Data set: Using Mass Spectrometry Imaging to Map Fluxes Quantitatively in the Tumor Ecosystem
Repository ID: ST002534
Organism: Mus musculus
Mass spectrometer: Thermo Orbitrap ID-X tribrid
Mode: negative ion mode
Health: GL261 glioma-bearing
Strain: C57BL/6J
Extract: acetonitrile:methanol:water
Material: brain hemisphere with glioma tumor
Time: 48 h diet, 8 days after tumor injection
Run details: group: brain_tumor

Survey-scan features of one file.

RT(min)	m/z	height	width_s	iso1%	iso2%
6.25	112.052	4.0e4	12	-	-
6.25	306.072	4.0e4	9	20	73
6.27	309.087	1.0e6	9	-	-
6.27	306.077	6.6e5	9	-	-
6.27	312.097	5.6e5	9	-	-
6.27	94.981	4.7e5	12	-	-
6.27	146.046	2.6e5	7	10	11
6.27	91.022	1.7e5	16	2	3
6.27	324.093	5.7e4	9	19	-
6.27	311.082	4.5e4	9	-	-
6.27	194.076	4.4e4	5	-	-
6.30	150.059	1.5e6	5	10	-
6.30	193.073	8.6e4	9	-	-
6.30	133.052	7.7e4	5	-	-
6.30	105.066	6.7e4	5	-	-
6.30	195.080	6.7e4	9	-	-
6.30	192.070	5.9e4	9	-	-
6.30	104.063	5.8e4	5	-	-
6.30	191.066	4.0e4	9	-	-
6.36	147.049	4.3e5	7	-	-
6.36	133.052	1.1e5	9	-	-
6.36	132.049	1.1e5	11	-	-
6.36	131.045	9.2e4	9	12	-
6.36	104.063	6.3e4	9	-	-
6.39	130.042	6.6e4	12	-	-
6.45	150.078	2.0e5	7	-	-
6.45	149.075	2.0e5	7	11	-
6.45	147.068	1.4e5	7	9	15
6.48	136.043	6.0e4	14	-	-
6.51	180.060	2.4e6	7	1	3
6.51	179.057	2.0e6	7	15	1
6.51	150.079	6.1e5	7	-	-
6.51	148.072	6.0e5	7	4	4
6.51	149.075	5.9e5	7	4	-
6.51	147.069	3.9e5	7	3	5
6.51	145.062	2.0e5	9	12	7
6.51	146.065	1.8e5	9	9	7
6.51	148.070	8.5e4	7	-	-
6.51	96.970	4.4e4	7	-	-
6.53	178.054	5.0e6	7	5	6
6.53	91.022	1.7e5	8	-	-
6.53	130.051	9.0e4	7	-	-
6.56	174.041	3.9e6	7	21	3
6.56	135.040	4.3e5	7	-	-
6.56	160.062	2.1e5	8	4	-
6.56	89.044	5.8e4	10	-	-
6.56	131.046	5.2e4	10	-	-
6.56	180.067	4.4e4	12	-	-
6.59	180.061	5.9e6	10	0	1
6.59	179.058	4.6e6	10	-	-
6.59	177.051	2.7e6	12	10	1
6.59	176.048	1.7e6	10	8	15
6.59	94.981	5.1e5	17	-	-
6.59	136.044	4.3e5	12	-	-
6.59	103.040	3.7e5	34	3	-
6.59	78.959	3.1e5	10	-	-
6.59	134.037	3.0e5	10	2	-
6.59	76.970	2.2e5	14	-	-
6.59	135.068	2.1e5	10	-	-
6.59	91.051	2.1e5	12	-	-
6.59	244.059	1.8e5	12	8	-
6.59	134.064	1.6e5	10	7	-
6.59	133.061	1.4e5	10	-	-
6.59	132.030	1.3e5	12	-	-
6.59	133.034	1.3e5	12	-	-
6.59	90.047	1.0e5	12	14	-
6.59	132.058	8.3e4	8	10	11
6.59	359.122	7.6e4	10	-	-
6.59	106.070	6.5e4	7	-	-
6.59	355.109	6.4e4	10	-	-
6.59	358.119	6.2e4	10	-	-
6.59	357.115	6.0e4	10	-	-
6.59	255.233	5.8e4	15	18	-
6.59	173.495	5.1e4	12	-	-
6.59	118.033	4.7e4	10	-	-
6.59	181.062	4.6e4	10	-	-
6.59	360.126	4.5e4	10	-	-
6.59	175.042	4.4e4	14	-	-
6.59	178.059	4.4e4	8	-	-
6.59	356.112	4.2e4	10	-	-
6.59	354.105	4.1e4	10	-	-
6.62	135.040	3.6e5	12	-	-
6.65	273.038	5.7e4	10	-	-
6.65	121.032	4.6e4	5	-	-
6.65	120.029	4.0e4	5	14	-
6.67	89.024	8.9e4	65	-	-
6.73	78.959	2.5e5	21	-	-
6.76	94.981	4.4e5	24	-	-
6.76	119.026	2.8e5	11	-	-
6.76	118.023	1.4e5	9	-	-
6.76	117.019	1.3e5	9	11	29
6.79	104.035	1.7e5	5	6	-
6.79	105.039	9.7e4	9	-	-
6.79	107.045	8.2e4	7	-	-
6.79	237.062	7.3e4	9	7	-
6.79	330.052	6.5e4	9	-	-
6.79	329.049	6.3e4	11	-	-
6.79	331.055	5.4e4	11	-	-
6.79	323.029	4.5e4	11	15	16
6.82	214.049	2.9e5	9	12	8
6.82	217.059	1.7e5	9	8	4
6.82	133.013	1.6e5	11	3	5
6.82	150.040	9.1e4	7	-	-
6.82	149.036	7.0e4	6	-	-
6.85	147.030	8.1e4	6	12	9
6.85	229.012	4.6e4	9	9	14
6.85	234.029	4.5e4	9	-	-
6.88	152.047	1.5e5	9	1	1
6.88	151.043	1.5e5	9	-	-
6.88	91.022	1.3e5	11	-	-
6.88	148.033	5.6e4	9	13	29
6.91	147.030	8.3e4	9	-	-
6.94	76.970	9.6e4	15	-	-
6.98	89.024	1.3e5	13	-	-
6.98	134.017	1.0e5	11	-	-
6.98	92.034	5.2e4	7	-	-
7.01	91.022	1.2e5	17	2	-
7.04	619.119	7.2e4	8	-	-
7.04	614.102	6.5e4	8	-	-
7.04	618.115	6.3e4	9	-	-
7.04	620.122	6.2e4	9	-	-
7.04	617.112	5.6e4	9	-	-
7.04	616.109	4.9e4	9	-	-
7.04	612.094	4.8e4	9	-	-
7.04	621.126	4.7e4	9	36	25
7.04	615.106	4.5e4	9	-	-
7.04	613.099	4.3e4	9	-	-
7.10	94.981	2.6e5	19	-	-
7.13	96.968	1.8e5	8	1	6
7.16	196.895	9.4e4	17	-	-
7.20	78.959	2.6e6	13	0	1
7.20	96.970	1.6e6	7	0	1
7.20	194.946	4.6e5	9	-	-
7.20	292.924	2.5e5	11	-	-
7.20	140.012	1.6e5	13	5	3
7.20	176.936	1.5e5	9	-	-
7.23	426.023	5.7e4	9	13	9
7.23	194.944	4.0e4	11	-	-
7.29	136.024	4.8e5	9	11	1
7.32	96.970	6.3e5	11	-	-
7.32	134.017	3.4e5	6	10	2
7.35	137.027	1.2e6	7	0	1
7.38	78.959	8.9e5	13	-	-
7.38	135.021	8.6e5	9	14	14
7.38	179.056	2.6e5	9	5	1
7.38	118.014	5.7e4	7	9	-
7.38	119.017	5.5e4	7	-	-
7.38	117.010	4.0e4	9	-	-
7.41	89.024	5.8e4	9	-	-
7.57	94.981	2.8e5	10	-	-
7.60	91.022	1.4e5	13	2	3
7.63	92.034	5.5e4	38	-	-
7.67	103.040	2.4e5	15	-	-
7.70	91.022	1.4e5	17	2	3
7.73	362.051	1.8e5	10	12	13
7.73	367.067	1.2e5	10	-	-
7.73	368.071	8.1e4	10	-	-
7.73	369.074	7.0e4	10	-	-
7.73	366.064	4.2e4	12	-	-
7.73	370.077	4.0e4	10	40	10
7.76	76.970	8.1e4	32	-	-
7.83	149.009	4.4e5	8	4	1
7.86	76.970	8.1e4	8	-	-
7.86	118.998	5.7e4	10	-	-
7.89	194.906	4.0e4	21	-	-
7.92	103.040	2.5e5	15	4	-
7.92	259.023	7.7e4	12	6	-
7.92	92.034	5.5e4	12	-	-
7.92	116.928	5.2e4	25	-	-
7.95	94.981	3.2e5	29	-	-
7.99	76.970	7.9e4	19	-	-
8.02	94.981	3.1e5	13	-	-
8.05	103.040	2.4e5	25	-	-
8.05	91.022	1.6e5	31	-	-
8.05	89.024	7.6e4	44	-	-
8.05	92.035	5.6e4	21	-	-
8.08	88.988	1.0e5	10	3	-
8.15	187.996	5.6e4	10	-	-
8.15	103.039	4.1e4	15	-	-
8.18	174.956	6.7e4	27	-	-
8.21	78.959	3.6e5	17	-	-
8.21	96.960	1.4e5	10	1	-
8.24	156.946	4.0e5	8	1	-
8.27	174.957	1.1e6	6	-	-
8.31	96.960	9.8e5	8	0	5
8.31	194.927	4.3e5	8	-	-
8.31	96.959	1.3e5	8	1	35
8.31	156.945	7.9e4	15	6	-
8.31	86.975	5.5e4	11	-	-
8.31	79.957	4.4e4	8	-	-
8.34	272.924	1.7e5	11	1	2
8.37	78.959	7.2e5	9	-	-
8.40	174.957	1.3e6	21	1	1
8.40	156.946	9.9e5	27	1	1
8.40	94.981	1.4e5	9	-	-
8.43	78.959	7.6e5	9	-	-
8.43	350.920	3.6e5	131	-	-
8.43	86.975	5.1e4	9	2	-
8.43	526.886	5.0e4	76	4	5
8.43	76.970	4.9e4	11	-	-
8.46	103.040	1.8e5	9	-	-
8.46	91.022	1.2e5	9	-	-
8.50	78.959	6.8e5	9	0	1
8.50	197.039	4.9e4	8	-	-
8.56	78.959	5.9e5	8	0	-
8.56	103.040	2.0e5	11	-	-
8.56	89.024	6.3e4	8	-	-
8.59	197.040	2.1e5	11	1	1
8.59	76.970	4.9e4	11	-	-
8.62	196.036	2.8e5	11	7	1
8.62	194.030	2.5e5	9	-	-
8.62	193.026	1.8e5	13	-	-
8.62	94.981	1.6e5	15	-	-
8.62	192.023	8.0e4	11	20	-
8.62	92.035	4.2e4	11	-	-
8.65	103.040	2.0e5	8	-	-
8.65	191.020	1.1e5	19	-	-
8.69	78.959	5.6e5	17	-	-
8.72	103.040	2.2e5	11	-	-
8.78	156.946	7.9e5	8	-	-
8.78	274.882	5.5e4	89	-	-
8.78	221.031	4.2e4	10	6	-
8.81	177.004	4.2e4	8	5	-
8.97	103.040	2.2e5	15	-	-
9.01	78.959	4.5e5	15	-	-
9.01	76.970	4.6e4	23	-	-
9.10	156.946	6.7e5	8	1	-
9.13	78.959	4.4e5	15	-	-
9.13	76.970	4.9e4	11	-	-
9.23	156.946	6.7e5	10	-	-
9.23	103.040	2.3e5	17	-	-
9.29	94.981	1.8e5	34	-	-
9.29	89.024	7.4e4	46	-	-
9.32	91.022	1.5e5	50	-	-
9.32	76.970	4.8e4	10	-	-
9.35	78.959	3.5e5	8	-	-
9.42	156.946	6.4e5	31	-	-
9.42	103.040	2.2e5	8	-	-
9.45	78.959	3.8e5	6	-	-
9.45	94.981	1.8e5	19	-	-
9.45	91.022	1.4e5	10	-	-
9.45	76.970	4.7e4	31	-	-
9.51	116.928	5.2e4	14	-	-
9.55	89.024	7.3e4	12	-	-
9.55	92.035	4.2e4	61	-	-
9.58	78.959	4.0e5	21	-	-
9.77	78.959	3.5e5	8	-	-
9.84	103.040	2.4e5	25	-	-
9.87	92.034	3.9e4	16	-	-
9.90	89.024	7.6e4	23	6	-
9.93	78.959	3.7e5	41	-	-
10.00	174.957	8.7e5	21	1	1
10.03	103.040	2.4e5	29	-	-
10.03	116.928	5.9e4	20	-	-
10.06	91.022	1.6e5	27	3	-
10.06	76.970	4.4e4	12	-	-
10.10	174.957	8.4e5	45	-	-
10.10	156.946	6.1e5	20	-	-
10.10	89.024	7.2e4	12	-	-
10.23	156.946	5.5e5	14	-	-
10.23	89.024	7.3e4	8	-	-
10.26	78.959	3.3e5	12	-	-
10.33	91.022	1.6e5	14	-	-
10.33	92.034	4.1e4	39	-	-
10.36	116.928	8.2e4	12	-	-
10.36	76.970	4.4e4	18	-	-
10.52	103.040	2.6e5	22	-	-
10.52	94.981	2.0e5	68	-	-
10.52	234.924	9.7e4	239	-	-
10.55	78.959	3.2e5	18	-	-
10.55	91.022	1.6e5	20	-	-
10.55	89.024	7.6e4	33	-	-
10.55	76.970	4.5e4	16	-	-
10.62	116.928	5.0e4	8	-	-
10.75	103.040	2.4e5	6	-	-
10.75	76.970	4.0e4	8	-	-
10.78	78.959	3.1e5	12	-	-
10.91	78.959	3.1e5	12	-	-
10.91	103.040	2.5e5	8	-	-
10.94	174.957	7.9e5	14	-	-
10.98	78.958	5.8e4	12	-	-
11.07	94.981	2.0e5	6	-	-
11.11	174.957	8.3e5	10	-	-
11.11	156.946	5.7e5	35	1	-
11.11	78.959	3.5e5	18	-	-
11.11	103.040	2.8e5	25	-	-
11.11	91.022	1.8e5	33	-	-
11.11	89.024	8.7e4	18	-	-
11.11	76.970	4.9e4	39	-	-
11.11	92.034	4.0e4	27	-	-
11.24	91.022	1.5e5	8	-	-
11.30	116.928	9.8e4	8	-	-
11.40	94.981	1.8e5	25	-	-
11.40	91.022	1.7e5	14	-	-
11.50	103.040	2.7e5	29	-	-
11.50	89.024	7.8e4	14	-	-
11.50	76.970	4.5e4	12	-	-
11.53	94.981	1.9e5	47	-	-
11.56	103.040	2.5e5	10	-	-
11.66	116.928	4.1e4	8	-	-
11.69	94.981	1.7e5	14	-	-
11.69	91.022	1.6e5	10	-	-
11.73	103.040	2.7e5	8	-	-
11.73	76.970	4.2e4	12	-	-
11.76	78.959	2.7e5	23	-	-
11.89	174.957	7.0e5	18	-	-
11.89	156.946	4.9e5	31	-	-
11.89	103.040	2.7e5	18	-	-
11.89	94.981	1.7e5	8	-	-
11.89	76.970	4.1e4	18	-	-
11.95	78.959	2.6e5	37	-	-
12.02	174.957	7.0e5	35	-	-
12.15	91.022	1.5e5	12	-	-
12.21	103.040	2.7e5	27	-	-
12.21	78.959	2.4e5	12	-	-
12.38	196.939	5.9e4	227	-	-
12.41	156.946	4.6e5	19	1	-
12.41	89.024	7.3e4	16	7	-
12.44	103.040	2.6e5	10	-	-
12.51	103.040	2.6e5	10	-	-
12.54	78.959	2.5e5	21	-	-
12.57	89.024	7.6e4	8	-	-
12.60	91.022	1.8e5	12	-	-
12.60	94.981	1.7e5	23	-	-
12.60	116.928	5.2e4	8	-	-
12.83	174.957	6.3e5	20	-	-
12.83	156.946	4.3e5	22	-	-
12.83	78.959	2.2e5	6	-	-
12.83	93.001	4.1e4	33	2	3
12.86	91.022	1.8e5	41	2	-
12.90	78.959	2.4e5	6	-	-
12.90	89.024	8.3e4	27	-	-
12.90	196.939	7.4e4	31	-	-
12.96	103.040	2.5e5	8	-	-
12.96	78.959	2.3e5	25	-	-
13.03	103.040	2.8e5	33	-	-
13.03	91.022	1.9e5	21	-	-
13.03	94.981	1.9e5	31	-	-
13.03	100.986	4.8e4	12	-	-
13.09	196.939	1.1e5	12	-	-
13.16	166.957	2.1e5	12	3	-
13.19	188.939	1.9e5	8	-	-
13.22	100.986	3.4e5	10	-	-
13.22	162.960	2.3e5	10	-	-
13.22	122.967	2.1e5	10	1	1
13.22	144.975	2.1e5	10	-	-
13.29	166.957	4.4e5	10	2	1
13.29	188.939	3.3e5	8	2	1
13.29	228.932	3.2e5	15	2	1
13.29	334.896	1.5e5	17	2	1
13.29	294.904	1.4e5	15	2	1
13.29	268.925	1.1e5	15	2	1
13.29	164.978	5.3e4	15	3	-
13.29	258.913	4.1e4	31	-	-
13.32	162.960	2.8e5	8	-	-
13.32	196.939	1.5e5	23	-	-
13.32	400.868	1.2e5	17	-	-
13.32	184.968	5.0e4	19	1	-
13.41	91.022	1.6e5	33	2	3
13.41	94.981	1.5e5	17	2	-
13.45	78.959	1.6e5	13	-	-
13.48	160.949	1.4e5	8	3	15
13.51	116.959	2.2e5	8	-	-
13.51	182.931	8.1e4	12	2	6
13.54	103.040	2.4e5	14	-	-
13.54	220.887	6.3e4	14	2	13
13.58	174.957	3.1e5	19	-	-
13.58	160.947	5.0e4	12	9	43
13.64	116.959	4.5e5	16	1	8
13.64	160.949	4.4e5	12	2	7
13.64	236.861	1.3e5	14	2	18
13.64	198.905	8.2e4	14	2	11
13.64	72.970	7.1e4	16	-	-
13.67	212.913	1.2e5	20	-	-
13.71	103.040	2.6e5	12	-	-
13.71	156.946	2.6e5	14	-	-
13.71	78.959	1.8e5	16	-	-
13.80	174.957	5.2e5	8	-	-
13.80	78.959	1.9e5	8	-	-
13.84	103.040	2.9e5	8	-	-
13.84	91.022	1.8e5	24	2	3
13.87	156.946	3.8e5	10	1	1
13.87	78.959	1.9e5	8	-	-
13.87	89.024	8.5e4	14	-	-
13.98	174.957	6.0e5	10	-	-
14.01	216.925	4.5e4	129	-	-
14.04	156.944	5.1e4	12	-	-
14.07	174.957	6.0e5	12	1	-
14.07	156.946	4.1e5	42	-	-
14.07	196.939	5.8e4	36	1	-
14.11	103.040	3.0e5	24	-	-
14.11	78.959	2.3e5	48	-	-
14.11	89.024	8.4e4	10	-	-
14.27	174.957	5.6e5	14	-	-
14.34	103.040	3.0e5	10	-	-
14.34	91.022	2.0e5	24	-	-
14.34	94.981	1.6e5	56	-	-
14.34	89.024	9.0e4	32	6	2
14.34	93.001	4.2e4	16	-	-
14.51	174.957	5.6e5	12	-	-
